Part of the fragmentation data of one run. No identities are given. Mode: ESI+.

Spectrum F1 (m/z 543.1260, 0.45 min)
251.145:591
254.157:1360
288.199:383
290.081:610
293.147:740
305.080:351
306.057:610
316.134:623
320.167:481
321.054:428
332.106:500
365.101:4968
366.105:750
378.102:370
381.077:357
541.168:5200
541.277:393
543.125:10000

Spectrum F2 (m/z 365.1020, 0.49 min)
251.148:407
254.158:2773
255.162:177
281.146:790
282.105:132
282.149:125
293.147:121
305.081:143
308.167:223
311.156:217
329.167:173
339.198:140
347.090:140
347.176:172
348.199:150
349.182:223
363.199:170
365.102:10000

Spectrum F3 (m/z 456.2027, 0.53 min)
258.130:2329
276.141:10000
277.144:877
392.187:629
438.192:1143

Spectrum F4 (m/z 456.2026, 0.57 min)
258.130:2355
276.141:10000
277.144:745
392.187:515
438.192:1204

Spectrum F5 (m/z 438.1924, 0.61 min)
251.145:1855
254.158:6694
257.125:1714
258.130:6021
262.124:1565
268.100:2825
270.188:1420
276.141:10000
279.130:2888
280.116:1605
316.194:2158
327.162:1655
354.177:6768
357.140:4790
384.188:2095
405.161:6567
435.229:2549
436.231:1814

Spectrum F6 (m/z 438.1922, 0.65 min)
254.157:3293
257.125:2793
258.130:2891
259.140:1433
268.101:2207
270.189:4800
272.157:1732
276.141:7007
279.131:3931
280.115:3674
327.162:2194
354.176:8706
355.180:1454
357.140:7920
366.175:1553
384.187:3682
402.197:1758
405.161:10000

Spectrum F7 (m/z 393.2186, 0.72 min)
307.161:416
309.177:10000
310.180:1080
339.187:2018
355.182:3877
356.185:546
357.198:3418
375.208:689

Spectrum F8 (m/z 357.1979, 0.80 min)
244.126:4495
245.110:1473
245.130:632
258.141:743
263.171:2534
279.142:891
291.166:675
307.162:823
309.177:10000
310.180:1498
311.168:713
311.197:895
337.180:756
339.194:2343
340.183:1214
354.209:2262
355.181:4441
355.210:980

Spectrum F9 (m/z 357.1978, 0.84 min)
244.126:3083
245.110:1602
258.132:787
263.172:2556
279.140:684
282.120:720
307.160:873
309.177:10000
310.181:1270
311.167:945
311.203:666
321.178:657
339.196:3196
340.183:657
354.208:2012
355.182:5342
355.210:990
357.200:3137

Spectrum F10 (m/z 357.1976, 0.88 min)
244.126:2410
245.111:1456
258.132:715
263.171:2228
264.174:660
291.168:685
307.160:847
309.177:10000
310.181:1791
311.165:629
311.194:959
339.195:3313
341.167:619
354.208:2634
355.157:624
355.182:5205
355.210:1035
357.199:6313

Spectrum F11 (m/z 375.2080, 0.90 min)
263.102:2910
263.171:884
293.146:10000
294.149:769
307.162:544
309.177:8394
310.179:862
311.192:519
312.187:1074
321.176:480
323.157:935
339.187:1793
341.166:7397
342.170:567
355.182:667
357.198:1343
359.176:1403
372.171:875

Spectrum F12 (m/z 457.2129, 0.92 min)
260.088:615
295.161:530
373.171:10000
374.174:1404
403.182:1432
421.192:3093
439.202:539

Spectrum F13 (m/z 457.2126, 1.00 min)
260.088:508
295.161:471
373.171:10000
374.174:1368
403.181:1304
421.192:2920
439.201:418

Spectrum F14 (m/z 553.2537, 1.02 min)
307.161:10000
308.164:1431
309.177:3015
337.171:953
339.187:679
355.182:2041
357.197:548
373.192:1826
375.207:471
392.186:566
517.233:5244
518.236:1077
535.243:1508

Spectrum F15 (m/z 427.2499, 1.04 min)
263.135:470
314.167:5337
315.170:493
389.166:10000
390.169:1492
407.176:415

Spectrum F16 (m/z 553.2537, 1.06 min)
307.162:10000
308.165:1421
309.177:1748
337.172:821
339.186:445
355.182:2030
373.193:2018
392.187:499
517.233:5161
518.236:1031
535.243:1439

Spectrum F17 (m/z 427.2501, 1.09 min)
263.135:500
314.167:6719
315.170:603
341.147:439
389.166:10000
390.169:1451
407.176:441

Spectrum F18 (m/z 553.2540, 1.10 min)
307.161:10000
308.165:1450
309.176:914
337.171:850
355.182:2087
373.193:2114
392.186:578
517.234:5190
518.236:1053
535.243:1528

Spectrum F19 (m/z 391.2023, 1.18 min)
307.161:10000
308.165:1068
309.177:4937
337.172:845
339.187:793
355.182:7349
356.185:804
357.197:746
373.193:1022

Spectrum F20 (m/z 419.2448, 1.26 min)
283.125:3308
301.136:10000
302.139:712
319.230:5664
320.233:422
419.245:1990

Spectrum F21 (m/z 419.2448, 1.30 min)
283.125:3457
301.136:10000
302.138:738
319.230:5972
320.233:407
419.245:2306

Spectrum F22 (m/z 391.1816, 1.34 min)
307.162:10000
308.165:988
309.176:533
337.172:830
355.182:8008
356.185:851
373.192:1152

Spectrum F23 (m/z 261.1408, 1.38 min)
243.076:1457
244.097:1027
244.116:1027
245.089:10000
259.103:1027
259.142:2385

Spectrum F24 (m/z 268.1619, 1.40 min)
249.156:421
250.152:394
251.134:215
252.132:125
266.094:134
266.146:273
266.183:242
268.162:10000

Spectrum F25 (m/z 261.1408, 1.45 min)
242.090:4156
243.132:5066
244.093:10000
245.090:6754
245.125:5323
259.103:7662
259.142:8184
259.164:5066

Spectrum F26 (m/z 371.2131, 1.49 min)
251.147:409
255.167:500
258.130:996
259.128:517
268.198:452
269.182:842
277.188:1164
305.182:669
321.177:664
323.192:10000
324.196:1292
325.208:473
335.192:489
353.203:1697
368.214:586
369.212:457

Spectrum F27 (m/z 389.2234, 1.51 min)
244.125:444
249.156:521
257.182:552
258.130:561
276.140:449
277.187:681
279.130:747
291.129:470
305.181:429
307.161:499
309.177:967
323.192:10000
324.195:1090
353.202:1985
355.181:514
371.212:1232
373.183:518

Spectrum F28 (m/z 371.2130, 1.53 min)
255.166:676
258.132:1099
259.125:2778
269.182:1969
277.187:1333
305.181:740
321.176:950
323.192:10000
324.195:1379
325.208:816
326.181:876
353.176:746
353.202:1885
354.204:645
368.184:679
368.215:1722
369.180:594
369.213:901

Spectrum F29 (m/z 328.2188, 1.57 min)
254.114:809
259.161:411
264.117:380
279.990:317
280.162:769
282.140:340
285.158:358
308.156:514
309.177:523
310.116:389
310.208:407
311.207:403
312.129:514
312.194:353
325.171:505
326.165:577
326.203:782
328.219:10000

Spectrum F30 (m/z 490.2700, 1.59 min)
263.172:1027
291.166:1168
293.182:415
295.161:443
309.177:668
311.192:627
328.219:589
406.229:10000
407.232:2260
408.243:882
436.239:2769
437.242:591
454.249:9697
455.252:2312
472.259:1129

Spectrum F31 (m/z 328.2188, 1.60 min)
254.114:785
255.117:315
264.120:315
264.156:388
269.147:388
269.185:361
279.174:324
280.162:516
282.179:352
299.134:525
307.179:991
310.209:1497
311.194:470
325.185:484
326.110:392
326.146:803
326.203:1177
328.219:10000

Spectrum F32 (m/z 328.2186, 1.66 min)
264.156:501
265.128:323
267.164:408
281.124:370
281.144:357
282.175:387
293.065:446
309.123:314
309.158:403
310.207:497
311.073:714
311.193:659
325.187:421
325.216:429
326.109:395
326.146:484
326.203:824
328.219:10000

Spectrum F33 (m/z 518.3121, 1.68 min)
283.125:744
301.135:610
316.146:1036
319.230:10000
320.233:1065
399.218:807
400.203:532
401.234:985
486.217:1491
518.314:6102

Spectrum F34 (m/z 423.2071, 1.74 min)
263.135:1108
264.119:2515
341.145:10000
342.148:1102
357.176:665
371.155:621
389.166:8799
390.169:856
407.176:945

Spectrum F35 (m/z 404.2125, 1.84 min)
244.115:923
251.136:609
271.198:3374
302.146:6870
303.149:1233
307.161:10000
308.164:932
319.161:2108
320.164:470
323.192:6709
349.171:540
353.202:678
367.181:1151
371.213:1143
385.192:1005
404.212:7119

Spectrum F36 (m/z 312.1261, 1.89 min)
251.137:421
253.150:446
254.134:466
264.108:777
264.203:472
267.110:822
267.131:835
267.166:440
268.092:842
293.181:498
309.141:524
309.177:764
310.114:10000
310.180:725
310.208:2084
312.126:699

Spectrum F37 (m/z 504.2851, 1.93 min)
263.135:1136
277.187:807
291.166:781
305.182:677
309.177:1134
355.182:668
369.188:1616
387.198:4465
392.159:878
420.244:10000
421.247:2245
422.259:2942
434.259:791
450.254:2391
452.270:1583
468.265:9868
469.268:2365
486.275:1127

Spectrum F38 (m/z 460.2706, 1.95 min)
243.130:5054
244.134:553
263.135:706
283.125:10000
284.128:1156
300.151:7559
301.154:809
312.126:605
342.177:1164
361.239:1298
380.213:417
392.212:500
401.234:903
443.244:427

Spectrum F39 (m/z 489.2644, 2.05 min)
261.120:9312
262.123:1135
263.135:547
279.130:8276
280.133:1024
374.203:10000
375.206:1785
376.182:8657
377.185:1434
392.212:534
489.264:8545

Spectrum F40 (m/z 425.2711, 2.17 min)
263.135:908
279.130:3408
280.133:493
282.214:905
296.193:439
310.209:10000
311.212:1103
312.187:3923
314.203:1411
328.219:3230
343.161:871
422.187:709
423.254:473
425.271:3196

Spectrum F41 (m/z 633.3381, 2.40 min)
243.131:1387
283.125:558
314.167:479
319.230:624
347.225:2874
361.240:616
391.214:10000
392.217:1793
401.234:1394
443.245:6055
444.248:1359

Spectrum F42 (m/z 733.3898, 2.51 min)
243.131:804
291.151:1158
401.235:637
443.245:10000
444.248:2351
491.265:9639
492.269:2295
733.390:969

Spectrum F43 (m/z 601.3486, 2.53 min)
243.131:337
283.125:489
301.136:357
361.241:2615
401.235:7808
402.238:1278
443.245:1348
517.296:367
519.312:314
565.316:416
567.331:370
601.349:10000

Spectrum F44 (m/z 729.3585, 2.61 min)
243.130:531
287.193:2015
323.192:695
385.240:845
387.219:579
427.250:3264
428.253:788
429.229:8521
430.232:1628
443.245:2556
485.255:4690
486.258:1129
487.234:2598
491.265:1008
501.250:10000
502.252:1813
727.378:831
729.358:897

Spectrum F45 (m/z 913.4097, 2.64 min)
326.203:406
405.161:977
597.247:479
615.259:563
829.367:2278
830.370:977
859.379:9185
860.381:2957
861.383:642
877.389:7251
878.391:2355
879.394:505
895.399:4739
896.401:1357
897.405:394
913.410:10000

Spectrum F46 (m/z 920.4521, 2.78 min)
279.131:674
344.178:6875
345.180:833
443.244:635
493.239:1204
523.248:1714
588.296:10000
589.298:2488
836.410:6445
837.412:1708
848.408:1501
849.411:779
866.421:8633
867.423:2839
868.425:652
902.441:3296
903.443:1071
920.449:893

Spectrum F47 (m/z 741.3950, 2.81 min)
345.245:403
361.241:1737
381.161:2141
385.240:626
427.250:8062
428.253:1746
443.245:2849
444.248:418
499.271:10000
500.274:2393
501.250:3452
502.253:508
515.266:7935
516.269:1976
581.275:1059
741.395:2788

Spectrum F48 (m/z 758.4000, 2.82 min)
243.131:869
344.178:893
401.235:464
443.245:9087
444.249:1646
515.266:10000
516.269:2242
588.297:848
597.271:456
758.396:645

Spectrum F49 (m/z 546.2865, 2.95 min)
320.157:1073
328.162:10000
329.165:1714
546.287:2930

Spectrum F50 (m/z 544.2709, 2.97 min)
263.136:470
268.075:911
296.099:684
309.175:961
320.157:6650
321.160:1122
328.162:10000
329.165:1462
372.187:818
541.260:591
544.272:561

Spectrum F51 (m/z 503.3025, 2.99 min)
263.136:1378
269.183:822
273.157:2676
279.168:436
285.178:10000
286.180:1543
301.136:1571
325.210:483
360.188:1406
372.223:426
468.265:696
486.275:466
501.266:1126

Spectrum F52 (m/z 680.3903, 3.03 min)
244.126:1404
263.136:656
279.131:1035
283.125:1449
326.204:987
338.203:1382
360.188:643
374.203:1473
376.182:807
392.212:840
397.156:499
440.245:1294
489.265:10000
490.268:2703
597.270:4131
598.274:1110
676.311:543
678.335:723

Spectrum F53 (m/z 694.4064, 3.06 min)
244.126:5259
245.128:742
255.168:489
282.214:512
309.174:949
310.208:524
326.203:500
352.219:4512
353.222:821
360.187:734
392.212:452
412.179:449
440.245:10000
441.248:2035
451.286:1035
553.327:1261
690.337:836
692.341:514

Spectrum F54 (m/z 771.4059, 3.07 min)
257.146:3120
258.150:400
344.178:1940
401.235:587
457.261:6914
458.264:1394
513.240:471
515.266:10000
516.269:2017
771.403:1133

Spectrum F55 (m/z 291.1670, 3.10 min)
242.080:580
243.089:823
244.092:492
245.104:2820
246.107:600
261.098:607
271.085:620
289.094:10000
289.151:438
291.167:762

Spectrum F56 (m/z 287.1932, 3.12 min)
241.020:859
241.041:934
242.082:1262
242.113:1262
243.087:3005
243.145:1111
244.097:1843
245.103:6895
248.160:1161
266.172:9897
267.175:10000
268.177:2070
271.084:2727
272.083:859
285.120:859

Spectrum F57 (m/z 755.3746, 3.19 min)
243.131:331
395.140:296
443.246:1263
495.240:477
513.251:7280
514.253:1407
515.265:1125
555.260:673
595.255:556
755.375:10000

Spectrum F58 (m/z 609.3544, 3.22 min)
266.110:1096
351.199:10000
352.202:1646
379.194:6167
380.197:1174
450.266:1660
478.261:1727
479.263:430

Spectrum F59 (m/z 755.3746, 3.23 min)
243.131:648
443.246:3723
444.249:626
495.240:503
513.250:8799
514.253:1440
515.266:3767
516.269:635
555.260:598
595.254:489
755.375:10000

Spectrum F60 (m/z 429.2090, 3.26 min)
267.146:1086
270.120:10000
271.198:2001
280.105:2369
282.120:2549
283.125:2527
290.114:1080
298.116:1362
301.151:1310
318.178:2712
325.151:1711
362.135:2766
363.137:1139
380.145:1686
413.221:1370
426.199:2179
427.200:1785
429.208:2817

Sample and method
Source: Streptomyces sp. S29 and Botrytis cinerea
MS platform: Bruker maXis II
Preparation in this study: Sec-butanol extracts of ISP2 cultures, desferrioxamine-rich fractions, LC-MS on a Bruker maXis II.
Treatment: co-culture with Botrytis cinerea
Medium: ISP2
Project: Lupine rhizosphere culture collection - Streptomyces sp. S29 coculture dataset
